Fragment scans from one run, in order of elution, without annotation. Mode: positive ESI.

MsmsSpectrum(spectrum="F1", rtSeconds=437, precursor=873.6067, peaks=[(873.6062, 100), (844.5849, 16), (845.0864, 12), (845.5877, 4), (819.2155, 3), (818.8825, 3), (748.5168, 3), (749.0179, 2), (819.5543, 2), (843.5719, 2), (846.0938, 1), (819.8885, 1), (749.5190, 1), (844.0758, 1), (853.5787, 1), (853.2404, 1), (852.9080, 1), (820.2185, 1), (233.1552, 1), (770.5209, 1)])

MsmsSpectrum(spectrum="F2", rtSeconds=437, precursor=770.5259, peaks=[(770.5260, 100), (753.2730, 3), (768.0312, 3), (767.7847, 3), (721.4825, 2), (753.5176, 2), (721.8188, 2), (767.5233, 2), (768.2778, 2), (753.0224, 2), (685.4360, 1), (712.4785, 1), (722.1498, 1), (751.5004, 1), (750.8418, 1), (767.4830, 1), (724.2487, 1), (753.7703, 1), (768.5287, 1), (738.7622, 1), (751.1667, 1), (712.1376, 1), (686.4404, 1), (767.1451, 1), (767.7175, 1), (739.0096, 1), (157.0939, 1), (712.8119, 1)])

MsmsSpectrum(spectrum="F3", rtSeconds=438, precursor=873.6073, peaks=[(873.6068, 100), (844.5853, 8), (845.0890, 6), (819.2169, 3), (845.5891, 2), (749.0180, 2), (748.5181, 2), (818.8831, 2), (819.5508, 2), (853.2437, 1), (819.8831, 1), (749.5204, 1), (844.0798, 1), (846.0878, 1), (853.5803, 1), (843.5724, 1), (820.2185, 1), (117.0563, 1), (852.9051, 1), (770.5187, 1), (175.1073, 1)])

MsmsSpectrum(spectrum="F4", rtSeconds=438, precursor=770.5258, peaks=[(770.5256, 100), (768.0303, 4), (721.4827, 3), (753.2691, 3), (721.8189, 3), (767.5228, 3), (753.5225, 3), (767.7783, 3), (768.2808, 3), (722.1551, 2), (753.0194, 2), (685.4362, 2), (767.4783, 2), (768.5300, 2), (753.7675, 2), (712.4766, 2), (741.5056, 2), (712.1387, 1), (157.0950, 1), (767.1492, 1), (738.7556, 1), (738.5071, 1), (746.1639, 1), (767.9741, 1), (707.1405, 1), (768.4847, 1), (686.4426, 1), (717.1504, 1)])

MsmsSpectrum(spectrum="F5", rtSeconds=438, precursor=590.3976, peaks=[(590.3969, 100), (587.5482, 61), (588.5505, 27)])

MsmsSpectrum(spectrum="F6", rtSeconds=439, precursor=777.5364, peaks=[(777.5371, 100), (748.5156, 47), (749.0165, 32), (749.5176, 11), (775.5212, 7), (775.8515, 6), (721.8188, 4), (721.4815, 4), (755.8419, 3), (755.5057, 2), (774.8518, 2), (750.0198, 2), (756.1743, 2), (722.1508, 2), (775.1905, 2), (739.0092, 2), (738.7581, 2), (775.2819, 2)])

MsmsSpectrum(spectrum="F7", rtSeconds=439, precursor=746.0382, peaks=[(743.0167, 100), (742.5129, 85), (157.0941, 60), (721.8193, 50), (721.4841, 46), (743.5200, 44), (722.1541, 32), (744.0151, 22), (215.1434, 18), (727.4872, 18), (371.2303, 16), (744.2442, 15), (722.4860, 15), (99.0436, 14), (744.5041, 13), (687.4612, 13), (206.1176, 12), (687.7980, 12), (429.2732, 12), (727.9929, 12), (177.0935, 11), (724.4940, 11), (743.8065, 10)])

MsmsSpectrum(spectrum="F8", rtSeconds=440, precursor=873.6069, peaks=[(873.6062, 100), (844.5831, 3), (845.0867, 2), (748.5157, 2), (749.0180, 2), (819.2175, 2), (819.5544, 1), (818.8828, 1), (749.5182, 1), (853.2397, 1), (117.0568, 1), (845.5877, 1), (819.8865, 1), (852.9067, 1), (853.5782, 1), (844.0833, 1), (175.1072, 1), (843.5795, 1), (837.0710, 1), (836.5712, 1)])

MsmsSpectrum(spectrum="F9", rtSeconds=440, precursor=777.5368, peaks=[(777.5366, 100), (748.5157, 34), (749.0177, 20), (749.5200, 7), (775.5218, 5), (775.8505, 4), (755.8428, 3), (755.5084, 3), (775.1850, 2), (721.8187, 2), (721.4856, 2), (738.7614, 2), (722.1531, 2), (774.8518, 2), (756.1760, 2), (157.0940, 2), (750.0184, 2)])

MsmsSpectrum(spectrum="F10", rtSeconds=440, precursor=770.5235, peaks=[(770.5245, 100), (767.7796, 7), (721.8195, 5), (753.2697, 5), (722.1489, 5), (768.0318, 4), (721.4824, 4), (753.5219, 4), (767.5286, 4), (768.2834, 3), (741.1666, 3), (746.1600, 3), (754.0208, 3), (753.7751, 3), (685.4373, 3), (753.0190, 2), (746.4984, 2), (157.0940, 2), (767.1452, 2), (738.7538, 2), (741.5021, 2), (738.5071, 2), (768.5355, 2), (768.4810, 2), (706.8051, 2), (740.8296, 2), (707.1384, 2), (712.4734, 2)])

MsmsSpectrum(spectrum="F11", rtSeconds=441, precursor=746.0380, peaks=[(743.0162, 100), (742.5143, 91), (721.8198, 72), (157.0942, 69), (721.4860, 59), (743.5179, 49), (722.1495, 39), (727.4895, 25), (744.0139, 23), (744.4908, 20), (722.4841, 19), (687.7975, 18), (727.9953, 18), (99.0434, 17), (206.1171, 17), (744.2404, 17), (215.1420, 16), (692.4608, 14), (724.5017, 12), (742.8107, 12)])

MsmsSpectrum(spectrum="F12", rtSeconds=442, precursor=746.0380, peaks=[(157.0942, 100), (743.0178, 97), (742.5150, 88), (721.8209, 78), (721.4855, 70), (743.5151, 52), (722.1550, 43), (744.4953, 30), (744.0013, 25), (724.2482, 25), (687.7914, 25), (215.1426, 24), (744.2357, 22), (429.2746, 21), (727.9936, 20), (722.4910, 20), (727.4894, 18), (99.0432, 17), (687.4592, 17), (688.1305, 16), (717.1422, 14), (371.2315, 14)])

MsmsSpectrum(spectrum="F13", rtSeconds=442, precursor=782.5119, peaks=[(748.5152, 100), (749.0171, 93), (779.0417, 90), (778.5413, 67), (749.5195, 52), (779.5420, 31), (750.0206, 21), (756.1764, 10), (755.8437, 9), (756.5099, 8), (778.0422, 8), (780.5259, 8), (780.0449, 7), (721.8178, 7), (750.5197, 6), (738.7611, 6), (755.5082, 5), (721.4861, 5), (780.1877, 5), (739.0089, 4)])

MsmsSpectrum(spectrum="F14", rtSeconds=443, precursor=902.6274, peaks=[(902.6277, 100), (873.6078, 51), (874.1091, 35), (874.6115, 15), (872.5979, 5), (875.1120, 5), (853.2413, 4), (853.5768, 4), (838.5653, 4), (873.0991, 3), (777.5385, 3), (852.9094, 3), (838.2311, 3), (838.8990, 3), (778.0381, 3)])

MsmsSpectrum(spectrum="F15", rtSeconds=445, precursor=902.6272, peaks=[(902.6282, 100), (873.6063, 34), (874.1100, 26), (874.6116, 11), (838.5674, 4), (875.1108, 3), (777.5342, 3), (853.2419, 3), (778.0425, 3), (838.9030, 3), (838.2311, 3), (853.5770, 3), (839.2364, 2), (872.6033, 2), (873.0979, 2), (852.9036, 2), (898.8865, 2), (853.9108, 2), (789.8687, 1)])

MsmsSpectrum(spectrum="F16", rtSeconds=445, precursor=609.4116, peaks=[(609.4106, 100), (590.3978, 7), (590.0621, 5), (590.7334, 4), (589.7231, 1), (591.0623, 1), (175.1061, 1), (184.8651, 1), (228.9655, 1), (389.2418, 1)])

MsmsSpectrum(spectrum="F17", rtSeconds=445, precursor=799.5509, peaks=[(799.5500, 100), (797.0502, 9), (741.1673, 7), (797.3002, 7), (796.8019, 7), (775.1911, 6), (755.5063, 6), (740.8312, 6), (797.5500, 5), (775.5248, 5), (741.4959, 5), (774.8562, 5), (755.8456, 4), (796.5444, 4), (770.8511, 4), (753.5195, 3), (770.5193, 3), (770.1849, 3), (756.1740, 3), (775.8582, 3), (753.2679, 3), (782.2960, 3), (797.8085, 2), (741.8300, 2), (753.0207, 2), (753.7708, 2), (796.7470, 2), (776.1890, 2)])

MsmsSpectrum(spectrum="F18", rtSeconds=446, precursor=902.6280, peaks=[(902.6279, 100), (873.6060, 21), (874.1074, 17), (874.6098, 7), (777.5355, 3), (838.9003, 3), (838.5679, 3), (872.5943, 3), (838.2300, 3), (778.0407, 3), (875.1117, 2), (853.2410, 2), (853.5801, 2), (873.1029, 2), (839.2351, 2), (778.5444, 1), (852.9113, 1), (899.5731, 1), (899.2445, 1), (853.9072, 1), (858.5812, 1), (898.9006, 1), (872.2523, 1), (117.0570, 1), (839.5642, 1), (789.8612, 1)])

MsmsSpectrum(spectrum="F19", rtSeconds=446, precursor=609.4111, peaks=[(609.4103, 100), (590.0631, 5), (590.3972, 4), (590.7329, 2), (591.0646, 1), (589.7271, 1), (117.0586, 1), (228.9618, 1)])

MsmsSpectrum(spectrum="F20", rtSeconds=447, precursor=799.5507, peaks=[(799.5504, 100), (741.1643, 11), (797.0497, 10), (740.8315, 9), (775.5267, 8), (774.8568, 8), (797.2999, 7), (796.8006, 7), (741.4984, 7), (797.5474, 6), (775.1885, 6), (755.5068, 6), (796.5473, 6), (755.8450, 5), (753.2704, 4), (756.1740, 4), (775.8605, 3), (753.5167, 3), (797.8016, 3), (753.7691, 3), (782.2881, 3), (770.5172, 3), (741.8391, 3), (782.5397, 3), (753.0152, 3), (770.1830, 3), (795.8656, 2), (782.0406, 2)])

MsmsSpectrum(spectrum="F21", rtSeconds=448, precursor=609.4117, peaks=[(609.4105, 100), (590.0620, 2), (590.7332, 1), (590.3992, 1), (117.0564, 1)])

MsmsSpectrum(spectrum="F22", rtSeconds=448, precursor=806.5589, peaks=[(806.5582, 100), (777.5377, 44), (778.0396, 28), (804.5419, 23), (804.8757, 17), (804.2063, 16), (778.5396, 10), (789.8677, 3), (756.1793, 2), (789.5320, 2), (779.0437, 2), (755.8440, 2), (790.1974, 2), (755.5073, 2)])

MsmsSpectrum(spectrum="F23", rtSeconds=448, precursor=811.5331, peaks=[(777.5374, 100), (778.0397, 84), (778.5427, 52), (808.0645, 40), (807.5632, 26), (809.5475, 23), (809.2156, 23), (779.0428, 18), (808.8796, 17), (809.8787, 15), (808.5607, 15), (789.8654, 13), (790.2024, 10), (789.5319, 10), (755.8445, 7), (779.5448, 6), (755.5113, 6), (756.1793, 6), (790.5351, 6), (809.0641, 4)])

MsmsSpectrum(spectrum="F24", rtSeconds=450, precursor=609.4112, peaks=[(609.4108, 100), (590.3992, 1), (117.0569, 1)])

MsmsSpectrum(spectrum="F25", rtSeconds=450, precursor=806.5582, peaks=[(806.5592, 100), (777.5361, 26), (778.0386, 18), (804.5424, 11), (804.8743, 8), (804.2076, 7), (778.5420, 6), (775.5249, 2), (779.0439, 2), (157.0940, 2), (789.8659, 2), (789.5327, 1), (755.8405, 1)])

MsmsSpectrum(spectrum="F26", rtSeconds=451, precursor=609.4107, peaks=[(609.7448, 100), (609.4105, 87), (609.0732, 10), (608.7382, 9), (608.4030, 1), (609.2892, 1)])

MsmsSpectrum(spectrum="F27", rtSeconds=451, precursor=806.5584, peaks=[(806.5582, 100), (777.5372, 17), (778.0387, 12), (804.5409, 7), (804.2066, 5), (778.5396, 4), (804.8763, 4), (775.5241, 1), (789.5332, 1), (789.8657, 1), (157.0939, 1), (775.8591, 1), (779.0413, 1)])

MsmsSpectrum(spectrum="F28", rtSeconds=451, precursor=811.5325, peaks=[(777.5366, 100), (808.0623, 85), (778.0381, 83), (807.5620, 60), (809.2125, 51), (778.5396, 45), (809.5475, 43), (808.8778, 34), (808.5614, 31), (809.8785, 28), (779.0411, 20), (789.8665, 15), (789.5310, 14), (790.1996, 10), (809.0649, 8), (807.0589, 5), (779.5454, 5), (755.8438, 5), (755.5082, 5), (808.3029, 4)])

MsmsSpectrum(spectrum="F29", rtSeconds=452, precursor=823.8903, peaks=[(823.8900, 100), (775.1910, 11), (774.8529, 9), (778.0389, 9), (775.5278, 8), (778.5410, 8), (779.0398, 7), (777.5320, 5), (820.5157, 5), (821.5584, 5), (779.5386, 5), (760.1777, 4), (775.8572, 4), (822.0662, 4), (804.5405, 4), (760.5150, 4), (794.5369, 3), (766.1778, 3), (804.2050, 3), (782.2926, 3), (741.1614, 3), (820.1860, 3), (765.5166, 3), (794.8718, 3), (782.5363, 3), (794.2020, 3), (821.1870, 3), (782.7934, 3)])

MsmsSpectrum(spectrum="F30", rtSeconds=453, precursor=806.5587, peaks=[(806.5587, 100), (777.5385, 8), (778.0380, 6), (804.5417, 4), (804.2085, 3), (804.8740, 2), (778.5389, 2), (157.0939, 2), (775.5288, 1), (789.5304, 1), (789.8702, 1), (775.1898, 1), (775.8604, 1), (780.1901, 1), (755.5098, 1), (780.5219, 1), (790.1996, 1), (804.0554, 1), (738.7565, 1), (750.8337, 1), (782.5407, 1)])

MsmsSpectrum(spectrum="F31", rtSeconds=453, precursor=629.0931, peaks=[(629.0922, 100), (609.4123, 22), (609.7443, 15), (610.0771, 8), (610.4143, 5), (609.0724, 3), (608.7394, 2), (627.4080, 2), (610.7484, 1), (228.9627, 1)])

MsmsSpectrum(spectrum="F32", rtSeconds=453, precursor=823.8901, peaks=[(823.8905, 100), (775.1910, 18), (774.8591, 11), (775.5253, 11), (778.0433, 7), (760.5164, 6), (794.5386, 6), (778.5469, 5), (760.8463, 5), (779.0417, 5), (820.5153, 5), (775.8662, 4), (765.5173, 4), (794.8677, 4), (821.5529, 4), (804.5373, 4), (782.7979, 4), (820.8558, 4), (822.3188, 4), (795.2063, 4), (760.1752, 3), (794.2064, 3), (822.0681, 3), (741.1693, 3), (804.2099, 3), (799.8665, 3), (782.5351, 3), (820.1844, 3)])

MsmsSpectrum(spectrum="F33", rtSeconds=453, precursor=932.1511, peaks=[(932.1511, 100), (902.6268, 60), (903.1301, 55), (903.6312, 23), (872.5885, 15), (872.9260, 13), (930.6411, 11), (872.2542, 9), (904.1304, 8), (873.2578, 7), (906.6124, 6), (906.2799, 5), (901.6199, 5), (906.9430, 4), (807.0648, 4), (907.2798, 4), (873.5881, 4), (806.5558, 3), (902.1168, 3), (887.6033, 3)])

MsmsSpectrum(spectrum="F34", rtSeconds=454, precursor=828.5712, peaks=[(828.5712, 100), (775.1888, 18), (824.8882, 15), (775.5222, 12), (824.5580, 10), (774.8597, 10), (809.2172, 9), (808.8736, 7), (809.5471, 5), (825.2254, 5), (775.8596, 4), (824.2245, 4), (825.5452, 4), (804.1996, 3), (804.5399, 3), (809.8771, 3), (825.8595, 3), (782.2858, 3), (826.5605, 2), (804.8706, 2), (826.1994, 2), (780.5222, 2), (780.1935, 2), (782.0332, 2), (810.2115, 2), (826.0668, 2), (765.5126, 2), (811.8115, 2)])

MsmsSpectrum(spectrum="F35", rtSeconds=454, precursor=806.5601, peaks=[(806.5595, 100), (777.5372, 3), (804.5415, 2), (778.0424, 2), (804.2094, 1), (804.8761, 1), (157.0941, 1), (775.5262, 1), (778.5416, 1), (780.5249, 1), (775.8579, 1), (760.8470, 1), (760.5164, 1), (789.8616, 1)])

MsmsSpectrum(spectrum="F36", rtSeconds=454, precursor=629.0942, peaks=[(629.0936, 100), (609.4106, 16), (609.7447, 12), (610.0815, 7), (610.4150, 2), (609.0726, 1), (627.4150, 1), (608.7455, 1), (610.7545, 1), (228.9633, 1)])

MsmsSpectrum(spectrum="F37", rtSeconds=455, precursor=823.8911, peaks=[(823.8892, 100), (774.8575, 13), (775.1907, 12), (775.5248, 11), (760.5155, 6), (782.5394, 6), (794.2046, 5), (775.8600, 5), (794.5403, 5), (760.8457, 5), (794.8685, 5), (821.5538, 5), (795.2043, 4), (765.5202, 4), (760.1851, 4), (822.3208, 4), (782.2946, 4), (822.0698, 4), (782.0352, 3), (765.8508, 3), (795.5377, 3), (761.1893, 3), (820.5264, 3), (766.1813, 3), (779.0440, 3), (778.0425, 3), (780.5256, 3), (808.2990, 3)])

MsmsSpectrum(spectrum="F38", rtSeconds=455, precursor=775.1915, peaks=[(775.1903, 100), (753.2667, 9), (753.5217, 8), (739.0093, 7), (738.7616, 7), (751.1740, 5), (726.4930, 5), (753.0166, 5), (738.5083, 5), (750.8347, 4), (739.2627, 4), (771.5089, 3), (751.5084, 3), (753.7657, 3), (773.2625, 3), (745.8329, 3), (716.8135, 3), (773.5169, 3), (733.2366, 3), (772.5318, 3), (721.4943, 3), (758.7529, 3), (746.1644, 2), (759.2582, 2), (772.0397, 2), (733.4889, 2), (772.1661, 2), (726.1555, 2)])

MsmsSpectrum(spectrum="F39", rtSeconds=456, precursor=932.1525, peaks=[(932.1523, 100), (902.6277, 33), (903.1306, 28), (930.6437, 13), (903.6331, 11), (872.5886, 8), (872.9220, 7), (806.5601, 5), (872.2546, 5), (906.6115, 5), (906.9479, 4), (904.1356, 4), (807.0607, 4), (873.2568, 4), (906.2784, 3), (877.2636, 2), (807.5611, 2), (873.5905, 2), (901.6266, 2), (907.2798, 2), (877.5947, 2), (902.1187, 2), (876.9212, 2), (824.2319, 2)])

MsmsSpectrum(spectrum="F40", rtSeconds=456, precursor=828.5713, peaks=[(828.5709, 100), (809.2133, 13), (775.1926, 12), (808.8810, 12), (824.8902, 11), (775.5256, 10), (824.5611, 9), (774.8587, 8), (809.5488, 7), (825.2275, 6), (809.8818, 5), (775.8610, 4), (782.5336, 3), (810.2241, 3), (157.0938, 2), (826.5566, 2), (824.2179, 2), (825.5291, 2), (825.5718, 2), (825.8621, 2), (784.5200, 2), (826.1987, 2), (770.5193, 2), (784.2714, 2), (808.5475, 2), (804.5435, 2), (804.8657, 2), (826.0681, 1)])

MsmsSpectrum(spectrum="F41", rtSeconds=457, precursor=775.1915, peaks=[(775.1908, 100), (753.2711, 11), (753.5198, 10), (738.7618, 10), (738.5092, 8), (739.0114, 7), (726.4929, 7), (750.8391, 6), (751.1730, 6), (773.5117, 6), (753.7698, 6), (721.8193, 5), (753.0183, 5), (733.4865, 5), (739.2641, 4), (745.8295, 4), (759.0076, 4), (759.2564, 4), (745.5052, 3), (721.4836, 3), (751.5051, 3), (726.8263, 3), (755.8476, 3), (772.0394, 3), (750.5048, 3), (711.4781, 3), (746.1683, 3), (771.5194, 3)])

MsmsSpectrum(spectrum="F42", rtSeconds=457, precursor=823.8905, peaks=[(823.8911, 100), (775.1920, 18), (774.8568, 12), (760.5139, 12), (775.5254, 11), (794.5368, 9), (794.2013, 8), (794.8734, 7), (760.1815, 7), (760.8536, 6), (782.2914, 5), (782.5438, 5), (765.8439, 5), (765.5147, 5), (821.5378, 4), (775.8580, 4), (822.0640, 4), (820.5289, 4), (782.0426, 4), (761.5172, 3), (795.2075, 3), (783.0387, 3), (799.5307, 3), (766.1825, 3), (761.1765, 3), (820.8582, 3), (808.0501, 3), (799.8733, 3)])

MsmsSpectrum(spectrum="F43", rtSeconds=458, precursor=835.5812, peaks=[(835.5806, 100), (806.5590, 40), (807.0620, 26), (809.2141, 13), (807.5618, 11), (809.5483, 11), (775.1917, 7), (809.8824, 6), (808.8794, 6), (775.5236, 5), (774.8563, 5), (810.2188, 3), (808.0651, 2), (157.0946, 2), (833.8230, 2), (833.5618, 2), (834.0716, 2), (685.4351, 2), (775.8593, 2), (801.0545, 2)])

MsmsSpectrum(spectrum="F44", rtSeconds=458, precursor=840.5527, peaks=[(806.5595, 100), (807.0607, 93), (807.5612, 51), (837.0851, 38), (836.5820, 32), (808.0616, 24), (837.5847, 15), (838.5660, 12), (838.8989, 9), (809.5486, 8), (838.2309, 7), (808.5651, 6), (809.2137, 5), (823.5562, 4), (823.8931, 4)])

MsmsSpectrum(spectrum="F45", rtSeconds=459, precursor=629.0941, peaks=[(629.0934, 100), (609.4124, 3), (609.7464, 2), (610.0806, 2), (117.0569, 1), (610.4203, 1), (627.4194, 1), (175.1071, 1)])

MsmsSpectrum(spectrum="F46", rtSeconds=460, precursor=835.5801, peaks=[(835.5809, 100), (806.5596, 32), (807.0615, 21), (809.2152, 10), (809.5499, 8), (807.5629, 8), (808.8796, 5), (809.8834, 4), (775.1909, 3), (774.8550, 3), (775.5234, 3), (157.0938, 2), (810.2164, 2), (833.5617, 2), (775.8589, 2), (779.8646, 2), (833.8239, 2), (808.0693, 2), (685.4380, 1), (834.0707, 1), (797.0558, 1), (813.5497, 1)])

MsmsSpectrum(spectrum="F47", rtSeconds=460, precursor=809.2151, peaks=[(806.5596, 100), (807.0610, 96), (807.5626, 52), (809.2148, 6)])

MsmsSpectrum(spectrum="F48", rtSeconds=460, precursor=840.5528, peaks=[(806.5599, 100), (807.0608, 88), (837.0857, 57), (807.5624, 51), (836.5837, 43), (808.0627, 23), (837.5860, 21), (809.5512, 10), (838.5643, 8), (808.5665, 7), (809.2117, 7), (838.8989, 6), (794.5360, 6), (838.2257, 6), (838.0865, 6), (809.8875, 5), (794.8716, 5), (814.2151, 5), (836.0833, 5), (760.5176, 4), (779.8575, 4)])

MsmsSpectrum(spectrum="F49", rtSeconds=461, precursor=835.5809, peaks=[(835.5805, 100), (806.5591, 22), (807.0611, 15), (809.2137, 10), (809.5473, 7), (807.5606, 5), (808.8807, 5), (809.8856, 4), (775.1910, 3), (775.5280, 2), (833.5665, 2), (808.0640, 2), (157.0951, 2), (810.2173, 2), (779.5236, 2), (774.8559, 2), (779.8621, 2), (780.1915, 2), (833.8898, 1), (685.4370, 1), (834.0805, 1), (794.5420, 1), (775.8594, 1), (813.8879, 1), (833.8169, 1), (797.3093, 1), (796.8009, 1), (814.5600, 1)])

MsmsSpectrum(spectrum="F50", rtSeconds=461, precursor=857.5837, peaks=[(857.5870, 100), (794.5398, 13), (809.2133, 11), (809.5516, 11), (808.8785, 11), (794.2045, 9), (828.5596, 9), (794.8734, 8), (795.2067, 8), (828.8912, 7), (828.2275, 6), (829.2292, 5), (855.8374, 4), (854.5468, 4), (799.5380, 4), (809.8798, 3), (829.5624, 3), (806.5608, 3), (856.0817, 3), (795.5317, 3), (854.2173, 2), (799.8741, 2), (855.5790, 2), (760.5072, 2), (800.2057, 2), (807.0589, 2), (815.5523, 2), (855.2097, 2)])

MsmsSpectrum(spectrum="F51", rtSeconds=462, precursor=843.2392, peaks=[(806.5592, 100), (807.0604, 88), (843.2381, 67), (807.5609, 42), (808.0669, 19), (794.5399, 8), (794.8721, 7), (808.5648, 5), (794.2043, 4)])

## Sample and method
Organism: Paenibacillus
Instrument: impact HD
Run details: material: bacterial culture extract; time: 96 h; medium: Nutrient Broth
Study: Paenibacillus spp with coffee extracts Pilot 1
